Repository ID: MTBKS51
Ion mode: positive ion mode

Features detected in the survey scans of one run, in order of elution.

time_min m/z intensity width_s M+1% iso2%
17.18 658.632 8.1e1 4 - -
17.18 533.370 7.3e1 3 - -
17.18 717.578 5.9e1 4 - -
17.18 291.251 5.7e1 16 - -
17.18 583.596 4.9e1 5 - -
17.18 652.537 4.9e1 3 - -
17.18 834.644 4.8e1 4 - -
17.18 384.345 3.9e1 3 - -
17.19 491.417 1.1e2 6 - -
17.19 532.481 1.1e2 6 - -
17.19 558.480 1.1e2 10 - -
17.19 478.422 1.0e2 6 - -
17.19 539.522 9.7e1 9 - -
17.19 655.570 9.0e1 6 - -
17.19 394.341 9.0e1 13 - -
17.19 397.340 7.1e1 5 - -
17.19 711.612 5.8e1 6 - -
17.19 719.529 4.7e1 3 - -
17.20 684.582 1.2e2 4 - -
17.20 520.478 1.2e2 28 - -
17.20 595.583 1.2e2 4 - -
17.20 518.458 1.1e2 14 - -
17.20 593.573 9.8e1 4 - -
17.20 690.677 8.8e1 11 - -
17.20 488.402 8.3e1 7 - -
17.20 567.561 8.2e1 3 - -
17.20 431.326 5.2e1 8 - -
17.20 511.393 5.0e1 8 - -
17.20 259.153 3.3e1 5 - -
17.20 103.958 3.3e1 10 - -
17.21 598.526 1.2e2 6 - -
17.21 555.466 9.7e1 5 - -
17.21 455.394 9.5e1 5 - -
17.21 611.526 7.9e1 5 - -
17.21 727.625 6.7e1 5 - -
17.21 788.621 6.0e1 11 - -
17.21 716.705 4.1e1 3 - -
17.21 832.258 3.7e1 5 - -
17.22 650.645 1.2e2 21 - -
17.22 450.393 9.2e1 6 - -
17.22 453.407 9.1e1 9 - -
17.22 687.585 7.8e1 4 - -
17.22 476.413 7.4e1 3 - -
17.22 462.397 7.3e1 11 - -
17.22 469.347 7.0e1 6 - -
17.22 688.677 6.6e1 4 - -
17.22 367.319 5.9e1 4 - -
17.22 742.602 5.8e1 5 - -
17.22 717.562 5.6e1 7 - -
17.22 322.296 5.5e1 10 - -
17.22 368.303 5.4e1 14 - -
17.22 729.613 4.9e1 4 - -
17.22 382.338 4.0e1 6 - -
17.22 920.733 3.8e1 3 - -
17.23 589.536 1.2e2 16 - -
17.23 565.540 1.2e2 13 - -
17.23 537.509 1.2e2 8 - -
17.23 644.601 1.0e2 7 - -
17.23 411.356 7.9e1 10 - -
17.23 420.335 7.9e1 21 - -
17.23 726.628 7.5e1 5 - -
17.23 500.408 7.3e1 3 - -
17.23 645.614 6.3e1 7 - -
17.23 790.603 5.4e1 3 - -
17.23 705.680 4.5e1 4 - -
17.23 369.317 4.4e1 6 - -
17.24 670.583 1.1e2 5 - -
17.24 575.525 1.1e2 7 - -
17.24 540.545 1.1e2 18 - -
17.24 458.356 4.1e1 7 - -
17.24 532.471 1.2e2 17 - -
17.24 654.581 1.0e2 9 - -
17.24 676.657 9.1e1 3 - -
17.24 710.631 8.4e1 6 - -
17.24 436.386 6.6e1 4 - -
17.24 675.649 6.4e1 4 - -
17.24 403.296 5.5e1 3 - -
17.24 569.585 5.5e1 4 - -
17.24 355.281 4.7e1 8 - -
17.24 434.367 3.9e1 4 - -
17.25 217.106 9.4e1 53 - -
17.25 610.530 7.6e1 5 - -
17.25 313.237 7.4e1 45 - -
17.25 511.499 7.2e1 7 - -
17.25 406.333 4.8e1 18 - -
17.25 702.696 4.6e1 7 - -
17.25 418.331 4.0e1 6 - -
17.26 273.168 1.2e2 22 - -
17.26 616.580 1.0e2 7 - -
17.26 553.544 1.0e2 5 - -
17.26 533.479 9.8e1 9 - -
17.26 616.472 9.0e1 12 - -
17.26 697.580 7.0e1 7 - -
17.26 358.266 4.2e1 16 - -
17.26 182.191 3.8e1 6 - -
17.27 463.396 1.2e2 58 - -
17.27 478.425 9.4e1 19 - -
17.27 712.616 8.8e1 4 - -
17.27 427.389 4.8e1 6 - -
17.27 291.251 4.8e1 5 - -
17.28 473.371 1.2e2 22 - -
17.28 543.445 1.1e2 5 - -
17.28 569.473 1.0e2 6 - -
17.28 595.583 1.0e2 4 - -
17.28 405.321 8.0e1 5 - -
17.28 409.354 6.1e1 9 - -
17.28 696.627 5.9e1 4 - -
17.28 431.334 5.3e1 2 - -
17.29 577.534 1.1e2 4 - -
17.29 668.606 9.2e1 4 - -
17.29 417.313 7.5e1 5 - -
17.29 359.233 5.0e1 6 - -
17.29 716.708 3.8e1 3 - -
17.29 800.670 3.6e1 5 - -
17.30 662.650 1.1e2 4 - -
17.30 554.570 1.1e2 7 - -
17.30 491.424 1.1e2 5 - -
17.30 640.566 1.0e2 6 - -
17.30 407.334 1.0e2 9 - -
17.30 746.576 8.5e1 6 - -
17.30 380.324 8.4e1 10 - -
17.30 715.592 7.8e1 5 - -
17.30 436.379 7.1e1 10 - -
17.30 435.368 6.4e1 2 - -
17.30 666.683 6.3e1 3 - -
17.30 659.631 4.7e1 3 - -
17.30 723.498 3.3e1 5 - -
17.30 547.492 1.1e2 9 - -
17.30 626.564 1.1e2 4 - -
17.30 610.624 9.5e1 6 - -
17.30 541.447 9.4e1 9 - -
17.30 555.454 9.0e1 7 - -
17.30 405.315 8.0e1 9 - -
17.30 476.410 6.8e1 4 - -
17.30 740.664 5.4e1 5 - -
17.30 569.574 5.3e1 3 - -
17.30 426.394 5.1e1 6 - -
17.30 707.501 4.7e1 3 - -
17.30 804.602 4.4e1 5 - -
17.31 587.501 1.2e2 4 - -
17.31 593.570 1.1e2 5 - -
17.31 672.638 6.7e1 7 - -
17.31 621.434 5.0e1 4 - -
17.31 782.685 4.4e1 4 - -
17.32 559.483 1.2e2 13 - -
17.32 451.398 1.1e2 6 - -
17.32 598.508 1.0e2 7 - -
17.32 415.306 1.0e2 16 - -
17.32 489.413 9.2e1 6 - -
17.32 402.288 5.1e1 4 - -
17.32 412.375 4.9e1 7 - -
17.32 229.142 4.8e1 11 - -
17.32 392.301 4.2e1 5 - -
17.33 603.544 1.2e2 8 - -
17.33 459.348 1.2e2 16 - -
17.33 731.504 1.2e2 6 - -
17.33 747.540 9.5e1 6 69 49
17.33 544.470 9.1e1 8 - -
17.33 624.634 8.4e1 6 - -
17.33 498.497 6.8e1 7 - -
17.33 678.679 6.7e1 5 - -
17.33 749.557 6.7e1 4 - -
17.33 774.599 4.1e1 8 - -
17.34 557.458 1.2e2 5 - -
17.34 684.599 1.1e2 3 - -
17.34 451.389 1.1e2 5 - -
17.34 685.456 9.4e1 3 - -
17.34 744.584 6.0e1 3 - -
17.34 457.343 5.7e1 5 - -
17.34 727.612 5.7e1 8 - -
17.35 517.438 1.2e2 8 - -
17.35 680.486 1.1e2 6 - -
17.35 535.496 1.0e2 4 - -
17.35 504.436 1.0e2 5 - -
17.35 411.361 6.7e1 12 - -
17.36 698.612 1.1e2 7 - -
17.36 554.554 1.0e2 7 - -
17.36 545.466 1.0e2 3 - -
17.36 635.616 9.8e1 9 - -
17.36 439.393 9.0e1 4 - -
17.36 471.368 7.5e1 19 - -
17.36 719.546 5.1e1 4 - -
17.36 444.347 5.0e1 6 - -
17.36 635.414 4.2e1 5 - -
17.36 526.537 9.7e1 20 - -
17.36 569.479 9.4e1 2 - -
17.36 453.404 7.8e1 4 - -
17.36 457.350 6.3e1 10 - -
17.36 754.632 5.5e1 7 - -
17.36 367.313 5.2e1 5 - -
17.36 761.599 5.0e1 4 - -
17.37 616.568 1.2e2 9 - -
17.37 726.630 9.9e1 16 - -
17.37 752.544 6.3e1 4 - -
17.37 547.389 5.1e1 7 - -
17.37 363.300 3.5e1 4 - -
17.38 641.561 9.7e1 5 - -
17.38 437.384 8.7e1 10 - -
17.38 540.447 8.5e1 4 - -
17.38 674.653 8.2e1 7 - -
